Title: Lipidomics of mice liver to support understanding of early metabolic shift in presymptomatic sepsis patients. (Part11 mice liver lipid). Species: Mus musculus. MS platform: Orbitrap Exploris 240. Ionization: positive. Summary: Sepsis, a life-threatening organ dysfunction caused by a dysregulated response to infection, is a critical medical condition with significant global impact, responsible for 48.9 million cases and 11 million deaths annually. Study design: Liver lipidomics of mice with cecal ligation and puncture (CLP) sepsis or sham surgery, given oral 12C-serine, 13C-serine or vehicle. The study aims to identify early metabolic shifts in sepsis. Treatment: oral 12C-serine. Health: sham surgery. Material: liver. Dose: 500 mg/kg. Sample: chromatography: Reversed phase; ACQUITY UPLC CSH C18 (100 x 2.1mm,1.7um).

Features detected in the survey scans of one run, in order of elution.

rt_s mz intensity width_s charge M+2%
320 926.575 1.5e5 5 1 -
321 842.511 1.8e5 5 - -
321 846.460 1.5e5 7 1 -
321 956.494 1.5e5 8 - -
321 938.522 1.5e5 5 1 -
322 892.536 1.5e5 13 1 -
323 762.507 1.3e6 7 1 18
323 242.121 2.2e5 74 - -
324 704.522 7.5e5 9 1 12
324 912.197 5.1e5 6 1 72
324 203.086 2.6e5 11 - -
324 712.290 2.0e5 5 1 52
324 691.171 1.9e5 4 1 -
324 685.457 1.7e5 5 - -
324 698.274 9.5e5 5 1 50
324 593.158 7.6e5 5 1 42
324 684.454 2.4e5 5 - -
324 611.365 1.9e5 5 - -
324 203.081 1.8e5 11 - -
324 940.229 1.7e5 7 1 79
324 934.029 1.6e5 21 - -
324 612.371 1.6e5 5 - -
325 726.305 2.0e5 4 1 49
325 969.259 1.6e5 4 - -
325 716.229 2.4e5 5 - -
325 355.070 1.6e5 7 - -
326 717.229 2.1e5 5 1 -
328 834.528 2.6e5 8 1 -
328 419.315 1.5e5 10 - -
329 630.546 4.2e5 5 1 11
329 557.457 4.5e5 5 1 -
329 880.584 3.4e5 7 1 -
329 837.621 2.1e5 8 1 -
330 599.504 7.2e5 5 1 11
330 897.481 4.3e5 6 1 16
330 965.467 2.5e5 5 1 -
330 736.491 2.4e5 6 1 -
331 859.533 1.0e6 5 1 16
331 881.515 8.2e5 6 1 14
331 903.497 2.1e5 6 - -
331 762.180 1.2e6 5 1 53
332 790.212 1.1e6 5 1 53
332 517.903 4.7e5 7 2 -
332 818.241 3.7e5 6 1 57
332 804.226 3.3e5 5 1 50
332 783.110 2.3e5 5 1 64
333 767.136 2.0e5 6 - -
333 768.136 1.6e5 5 - -
336 738.507 1.3e6 7 1 10
337 768.555 6.2e5 9 1 -
337 612.200 3.3e5 7 - -
337 704.779 1.6e5 7 - -
338 941.229 3.3e5 6 1 56
338 614.199 1.7e5 6 - -
339 969.260 2.8e5 7 1 -
339 915.197 2.8e5 6 3 -
339 920.541 2.6e5 9 1 -
339 968.261 2.5e5 6 - -
339 613.200 2.5e5 6 - -
339 910.507 1.8e5 5 - -
339 499.740 1.5e5 4 - -
339 929.511 1.4e5 7 - -
339 912.197 7.0e5 7 1 95
339 924.500 2.6e5 7 - -
339 1014.528 1.9e5 5 - -
339 354.285 1.5e5 5 - -
340 907.532 6.7e5 7 1 -
340 774.564 3.1e5 8 1 -
340 726.530 2.9e5 7 - -
340 888.624 1.8e5 6 - -
340 744.453 1.6e5 5 - -
341 868.525 1.0e6 7 1 42
341 625.519 7.1e5 7 1 -
341 698.499 5.0e5 5 1 -
341 371.240 4.9e5 11 1 -
341 434.762 2.4e5 8 2 -
341 565.355 2.0e5 6 - -
341 936.514 1.8e5 7 - -
341 932.495 1.7e5 9 - -
341 930.605 1.7e5 6 - -
341 227.451 1.5e5 10 - -
341 419.316 1.5e5 5 - -
341 394.317 1.5e5 5 - -
341 207.645 1.4e5 8 - -
341 885.549 1.0e6 7 1 -
341 835.533 4.7e5 7 1 -
341 742.538 4.3e5 7 - -
341 923.497 3.6e5 8 - -
341 754.564 3.4e5 4 - -
341 800.457 2.6e5 5 - -
341 727.534 2.3e5 3 - -
341 928.589 1.7e5 5 - -
341 660.488 1.7e5 6 - -
342 575.503 3.9e5 6 - -
342 526.431 3.0e5 76 - -
342 792.554 2.8e5 9 1 -
342 719.289 2.8e5 4 - -
342 986.531 2.5e5 7 - -
342 484.384 2.1e5 27 - -
342 396.332 1.6e5 24 - -
